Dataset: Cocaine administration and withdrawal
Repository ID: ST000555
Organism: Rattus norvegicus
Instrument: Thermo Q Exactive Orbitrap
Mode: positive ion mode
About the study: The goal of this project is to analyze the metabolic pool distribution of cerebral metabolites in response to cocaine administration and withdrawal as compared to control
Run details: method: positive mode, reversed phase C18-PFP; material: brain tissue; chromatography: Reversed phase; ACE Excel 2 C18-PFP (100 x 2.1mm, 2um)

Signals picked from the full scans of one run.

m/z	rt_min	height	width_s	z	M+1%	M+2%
902.3	3.52	4.7e4	2	-	-	-
359.8	3.52	4.5e4	2	-	-	-
349.4	3.52	2.6e4	3	-	-	-
340.4	3.53	3.8e4	3	-	-	-
226.1	3.53	2.9e4	4	-	-	-
764.5	3.53	7.7e4	3	-	-	-
416.3	3.53	5.0e4	2	-	-	-
811.0	3.53	3.3e4	2	1	59	-
835.5	3.53	2.6e4	4	-	-	-
854.5	3.54	4.0e4	3	-	-	-
668.8	3.54	3.5e4	2	-	-	-
713.9	3.54	3.4e4	3	1	59	-
856.8	3.54	3.3e4	5	-	-	-
287.2	3.54	3.1e4	3	-	-	-
842.1	3.54	2.8e4	3	-	-	-
842.5	3.55	3.9e4	2	-	-	-
836.0	3.55	3.1e4	2	-	-	-
764.8	3.55	1.1e5	3	-	-	-
95.5	3.55	1.1e5	6	-	-	-
343.2	3.55	6.5e4	2	-	-	-
344.2	3.55	3.9e4	2	-	-	-
342.3	3.55	2.9e4	2	-	-	-
346.2	3.55	2.8e4	4	-	-	-
204.2	3.56	9.8e4	4	-	-	-
306.2	3.56	8.7e4	2	1	24	-
807.6	3.56	4.6e4	2	-	-	-
347.3	3.56	3.0e4	3	-	-	-
221.1	3.56	2.8e4	4	-	-	-
760.1	3.56	2.7e4	3	-	-	-
807.0	3.57	5.6e4	4	-	-	-
224.1	3.57	4.1e4	12	-	-	-
372.1	3.57	3.4e4	3	-	-	-
902.9	3.57	2.8e4	2	-	-	-
899.7	3.57	2.7e4	3	-	-	-
853.6	3.58	1.1e5	2	-	-	-
852.9	3.58	1.1e5	3	-	-	-
828.5	3.58	8.0e4	2	-	-	-
304.2	3.58	3.9e4	3	-	-	-
379.9	3.58	7.1e4	2	-	-	-
688.4	3.58	4.2e4	4	-	-	-
823.6	3.58	3.8e4	3	-	-	-
868.6	3.58	3.1e4	3	-	-	-
892.8	3.58	2.9e4	5	-	-	-
832.6	3.58	2.7e4	9	1	42	-
318.2	3.58	2.6e4	4	-	-	-
828.8	3.59	9.2e4	3	-	-	-
745.6	3.59	8.1e4	3	1	32	-
370.9	3.59	7.7e4	3	-	-	-
740.4	3.59	6.9e4	3	1	40	-
824.3	3.59	6.4e4	3	-	-	-
382.1	3.59	4.6e4	3	-	-	-
438.3	3.59	4.4e4	3	-	-	-
362.3	3.59	4.3e4	3	-	-	-
973.6	3.59	4.3e4	3	-	-	-
377.2	3.59	3.5e4	3	-	-	-
951.3	3.59	3.1e4	5	-	-	-
921.4	3.60	1.0e5	2	-	-	-
813.0	3.60	8.9e4	3	1	37	-
162.1	3.60	4.3e4	13	-	-	-
813.8	3.60	3.4e4	3	-	-	-
861.1	3.60	3.0e4	4	-	-	-
977.0	3.60	2.7e4	5	-	-	-
892.0	3.60	6.5e4	3	-	-	-
94.9	3.60	3.6e4	3	-	-	-
919.9	3.60	2.9e4	6	-	-	-
844.2	3.60	2.7e4	3	-	-	-
905.4	3.61	3.4e4	6	1	88	-
899.4	3.61	3.1e4	3	-	-	-
518.4	3.61	3.0e4	4	-	-	-
817.4	3.62	4.8e4	1	-	-	-
273.2	3.62	4.6e4	5	-	-	-
704.3	3.62	3.7e4	3	1	39	-
896.9	3.62	3.7e4	5	1	85	-
923.8	3.62	3.4e4	6	1	70	-
268.1	3.62	3.3e4	5	-	-	-
635.6	3.62	3.0e4	3	-	-	-
251.2	3.62	2.8e4	6	-	-	-
158.2	3.62	2.6e4	9	-	-	-
352.3	3.63	6.4e4	2	1	29	-
914.0	3.63	6.2e4	3	1	34	-
194.1	3.63	4.8e4	5	-	-	-
235.2	3.63	4.0e4	2	-	-	-
141.2	3.63	3.1e4	5	-	-	-
768.0	3.63	2.7e4	5	-	-	-
394.2	3.63	3.2e4	3	-	-	-
847.1	3.63	2.8e4	4	-	-	-
938.6	3.63	2.8e4	3	-	-	-
903.2	3.63	2.7e4	5	-	-	-
834.8	3.64	6.9e4	3	-	-	-
730.8	3.64	4.4e4	3	-	-	-
345.2	3.64	4.1e4	2	-	-	-
954.5	3.64	2.7e4	5	-	-	-
798.1	3.64	2.7e4	4	-	-	-
835.2	3.65	4.9e4	3	-	-	-
797.3	3.65	3.2e4	3	-	-	-
86.6	3.65	3.2e4	10	-	-	-
805.9	3.65	3.1e4	7	-	-	-
949.8	3.65	2.7e4	2	1	52	-
392.8	3.65	9.7e4	1	-	-	-
220.1	3.65	7.0e4	4	-	-	-
